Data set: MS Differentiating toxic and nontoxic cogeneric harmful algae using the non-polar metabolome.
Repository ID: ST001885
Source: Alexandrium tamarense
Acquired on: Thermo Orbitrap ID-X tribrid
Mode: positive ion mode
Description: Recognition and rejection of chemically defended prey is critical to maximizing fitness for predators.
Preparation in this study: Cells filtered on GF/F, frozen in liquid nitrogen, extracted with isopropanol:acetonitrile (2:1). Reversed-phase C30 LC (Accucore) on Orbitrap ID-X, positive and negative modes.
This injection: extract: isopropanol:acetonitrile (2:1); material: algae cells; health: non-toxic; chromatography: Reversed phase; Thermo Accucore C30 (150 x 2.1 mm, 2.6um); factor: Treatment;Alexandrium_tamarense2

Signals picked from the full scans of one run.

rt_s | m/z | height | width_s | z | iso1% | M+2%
183 | 904.724 | 1.3e6 | 5 | 1 | 38 | -
183 | 173.449 | 7.7e5 | 15 | - | - | -
183 | 932.755 | 7.5e5 | 2 | 1 | 55 | -
183 | 368.339 | 5.7e5 | 3 | - | - | -
184 | 639.483 | 1.6e6 | 5 | 1 | 44 | -
184 | 1525.095 | 1.0e6 | 3 | 1 | 119 | -
184 | 683.521 | 7.7e5 | 6 | 1 | 44 | -
184 | 712.572 | 7.5e5 | 5 | 1 | 57 | -
184 | 909.679 | 2.4e6 | 4 | 1 | 53 | 15
184 | 621.473 | 1.4e6 | 2 | - | - | -
184 | 367.336 | 1.1e6 | 3 | - | - | -
184 | 983.570 | 9.3e5 | 3 | 1 | 65 | -
185 | 758.557 | 2.5e6 | 4 | 1 | 45 | -
185 | 710.557 | 1.5e6 | 5 | 1 | 46 | -
185 | 1066.652 | 1.4e6 | 4 | 1 | 67 | -
185 | 793.486 | 1.4e6 | 3 | 1 | 63 | -
185 | 742.583 | 1.4e6 | 4 | 1 | 49 | -
185 | 651.460 | 1.1e6 | 3 | 1 | 32 | -
185 | 751.491 | 9.3e5 | 6 | 1 | 37 | -
185 | 737.472 | 8.9e5 | 4 | 1 | 38 | 37
186 | 682.526 | 2.5e6 | 6 | 1 | 40 | -
186 | 868.570 | 2.1e6 | 3 | 1 | 48 | -
186 | 338.342 | 1.8e6 | 5 | 1 | 27 | -
186 | 752.604 | 1.2e6 | 6 | 1 | 62 | -
186 | 766.620 | 1.1e6 | 4 | - | - | -
186 | 822.609 | 9.4e5 | 3 | 1 | 54 | -
186 | 675.676 | 9.0e5 | 4 | 1 | 55 | -
186 | 882.667 | 8.2e5 | 6 | 1 | 75 | -
186 | 687.481 | 7.1e5 | 3 | - | - | -
186 | 674.536 | 6.9e5 | 6 | - | - | -
186 | 724.534 | 3.2e6 | 3 | 1 | 37 | -
186 | 784.513 | 1.2e6 | 3 | - | - | -
186 | 713.518 | 9.1e5 | 3 | - | - | -
186 | 796.572 | 8.1e5 | 3 | 1 | 58 | -
186 | 660.505 | 7.1e5 | 3 | - | - | -
186 | 419.316 | 6.8e5 | 13 | - | - | -
187 | 708.562 | 2.7e6 | 4 | 1 | 48 | -
187 | 635.467 | 2.9e6 | 4 | 1 | 42 | 15
187 | 840.543 | 1.3e6 | 4 | 1 | 62 | -
187 | 884.625 | 1.1e6 | 4 | 1 | 74 | -
187 | 622.423 | 9.9e5 | 3 | 1 | 48 | -
187 | 898.640 | 9.6e5 | 3 | 1 | 66 | -
187 | 644.488 | 8.7e5 | 4 | 1 | 53 | -
187 | 835.476 | 6.9e5 | 3 | 1 | 38 | -
188 | 333.242 | 1.4e6 | 3 | 1 | 26 | -
188 | 1439.022 | 1.2e6 | 3 | 1 | 119 | 60
188 | 627.462 | 1.0e6 | 5 | 1 | 36 | -
188 | 841.557 | 9.3e5 | 4 | - | - | -
188 | 797.520 | 8.5e5 | 3 | 1 | 48 | -
188 | 760.573 | 7.0e5 | 3 | 1 | 58 | -
188 | 670.468 | 2.1e6 | 4 | 1 | 68 | 14
188 | 698.499 | 1.2e6 | 4 | 1 | 35 | -
188 | 740.546 | 1.1e6 | 3 | 1 | 34 | -
189 | 642.473 | 7.9e5 | 15 | - | - | -
189 | 760.513 | 7.4e5 | 4 | 1 | 48 | -
189 | 774.610 | 7.0e5 | 4 | 1 | 66 | -
189 | 749.566 | 5.6e5 | 4 | - | - | -
189 | 610.447 | 2.6e6 | 3 | 1 | 35 | -
189 | 826.546 | 2.1e6 | 4 | 1 | 56 | -
189 | 1579.021 | 1.2e6 | 3 | 1 | 90 | 76
189 | 730.582 | 1.1e6 | 2 | 1 | 37 | -
189 | 844.630 | 1.1e6 | 6 | 1 | 53 | -
189 | 958.571 | 8.8e5 | 3 | 1 | 47 | -
189 | 1004.630 | 6.1e5 | 5 | 1 | 75 | -
189 | 832.524 | 6.0e5 | 4 | - | - | -
190 | 876.656 | 4.9e6 | 5 | 1 | 61 | 17
190 | 686.557 | 3.3e6 | 3 | 1 | 48 | 7
190 | 605.420 | 2.2e6 | 4 | 1 | 38 | 9
190 | 587.410 | 1.8e6 | 3 | 1 | 39 | -
190 | 646.504 | 1.4e6 | 9 | 1 | 46 | -
190 | 331.227 | 1.3e6 | 3 | 1 | 20 | -
190 | 616.515 | 9.2e5 | 4 | 1 | 21 | -
190 | 1028.630 | 9.2e5 | 3 | 1 | 63 | -
190 | 842.614 | 6.5e5 | 3 | 1 | 66 | -
190 | 831.618 | 6.4e5 | 7 | 1 | 54 | -
190 | 383.400 | 5.7e5 | 4 | - | - | -
190 | 670.504 | 5.7e5 | 8 | - | - | -
191 | 832.593 | 1.7e6 | 4 | 1 | 46 | 16
191 | 730.583 | 1.1e6 | 2 | 1 | 37 | -
191 | 598.447 | 8.6e5 | 4 | 1 | 43 | -
191 | 843.502 | 8.4e5 | 3 | 1 | 78 | -
191 | 1386.921 | 8.2e5 | 3 | 1 | 76 | 37
191 | 624.483 | 7.3e5 | 3 | 1 | 40 | 36
191 | 778.583 | 6.9e5 | 2 | 1 | 38 | -
191 | 1231.815 | 6.0e5 | 3 | - | - | -
191 | 649.458 | 5.6e5 | 3 | - | - | -
191 | 860.625 | 5.6e5 | 7 | - | - | -
191 | 888.635 | 4.7e6 | 3 | 1 | 62 | 17
191 | 627.402 | 4.5e6 | 4 | 1 | 41 | 9
191 | 906.538 | 4.3e6 | 3 | 1 | 74 | 21
191 | 870.588 | 2.9e6 | 4 | 1 | 61 | -
191 | 787.464 | 1.7e6 | 4 | 1 | 38 | 12
191 | 930.646 | 9.7e5 | 6 | 1 | 63 | 26
191 | 810.540 | 9.3e5 | 3 | - | - | -
191 | 976.664 | 9.2e5 | 4 | 1 | 62 | -
191 | 638.499 | 9.1e5 | 4 | 1 | 41 | -
191 | 620.489 | 8.2e5 | 7 | - | - | -
191 | 714.531 | 7.4e5 | 4 | 1 | 63 | -
191 | 813.607 | 6.9e5 | 6 | - | - | -
192 | 664.536 | 1.9e6 | 4 | 1 | 36 | 39
